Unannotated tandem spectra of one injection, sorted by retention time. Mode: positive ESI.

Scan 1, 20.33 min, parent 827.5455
90.977:3 226.951:4 622.405:4 825.055:7 825.532:5 827.546:100

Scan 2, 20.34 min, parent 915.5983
913.582:4 915.599:100

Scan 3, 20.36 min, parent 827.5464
226.951:6 825.056:6 825.537:4 827.547:100

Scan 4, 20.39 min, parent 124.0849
82.064:2 83.060:7 106.065:2 122.096:21 124.087:100

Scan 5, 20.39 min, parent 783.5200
86.096:14 125.000:10 184.073:100 648.422:5 783.520:31

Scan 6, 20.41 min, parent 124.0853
79.054:2 83.060:5 107.071:2 122.096:21 124.087:100

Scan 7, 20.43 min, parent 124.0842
82.064:2 83.060:5 106.064:1 122.096:16 124.087:100

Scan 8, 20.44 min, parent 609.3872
608.380:50 608.881:24 609.386:100

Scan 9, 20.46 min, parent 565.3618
90.977:15 158.964:5 226.951:38 294.938:4 362.926:10 565.360:100

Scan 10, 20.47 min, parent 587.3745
586.367:37 586.869:22 587.374:100

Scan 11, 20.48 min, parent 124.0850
79.054:1 83.060:6 122.096:19 124.087:100

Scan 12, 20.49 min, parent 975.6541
90.977:7 226.951:5 362.926:4 430.914:4 973.637:16 975.653:100

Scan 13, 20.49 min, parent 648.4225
647.401:5 648.421:100

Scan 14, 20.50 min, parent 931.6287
929.614:12 931.629:100

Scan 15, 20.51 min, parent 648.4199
647.404:3 647.904:3 648.420:100 648.909:4

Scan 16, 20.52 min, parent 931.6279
929.613:23 931.628:100

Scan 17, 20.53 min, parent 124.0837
83.060:6 106.064:2 122.096:20 124.086:100

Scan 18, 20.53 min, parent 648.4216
647.398:2 647.897:2 648.422:100 648.909:2

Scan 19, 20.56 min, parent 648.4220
408.214:1 648.421:100

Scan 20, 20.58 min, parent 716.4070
648.422:100 649.424:34 650.425:12

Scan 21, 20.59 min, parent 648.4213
408.214:2 648.421:100

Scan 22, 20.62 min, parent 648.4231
408.214:1 648.422:100

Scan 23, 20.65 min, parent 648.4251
648.422:100 648.912:1

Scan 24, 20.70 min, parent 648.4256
125.936:1 646.403:2 648.423:100

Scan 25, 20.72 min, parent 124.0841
83.060:6 106.065:2 107.072:1 122.096:20 124.087:100

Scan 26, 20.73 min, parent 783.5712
86.096:15 125.000:11 184.073:100 393.298:37 394.300:7 413.265:23 414.268:7 648.422:52 649.424:18 650.423:6

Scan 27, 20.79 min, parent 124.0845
79.053:1 83.060:5 122.096:21 124.087:100

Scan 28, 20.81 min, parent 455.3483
413.267:11 414.270:5 453.333:13 455.349:100

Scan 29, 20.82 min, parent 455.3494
413.267:11 414.269:4 453.335:9 455.349:100

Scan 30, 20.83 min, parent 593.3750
199.133:3 593.375:100

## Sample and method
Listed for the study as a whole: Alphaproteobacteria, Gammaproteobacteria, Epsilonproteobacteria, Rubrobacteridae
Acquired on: maXis
Method: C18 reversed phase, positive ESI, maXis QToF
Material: bacterial cells
Extract: acetone extract of biomass
Title: A metabolomics toolbox to assess and compare the metabolic potential of unexplored recalcitrant bacteria
Keywords: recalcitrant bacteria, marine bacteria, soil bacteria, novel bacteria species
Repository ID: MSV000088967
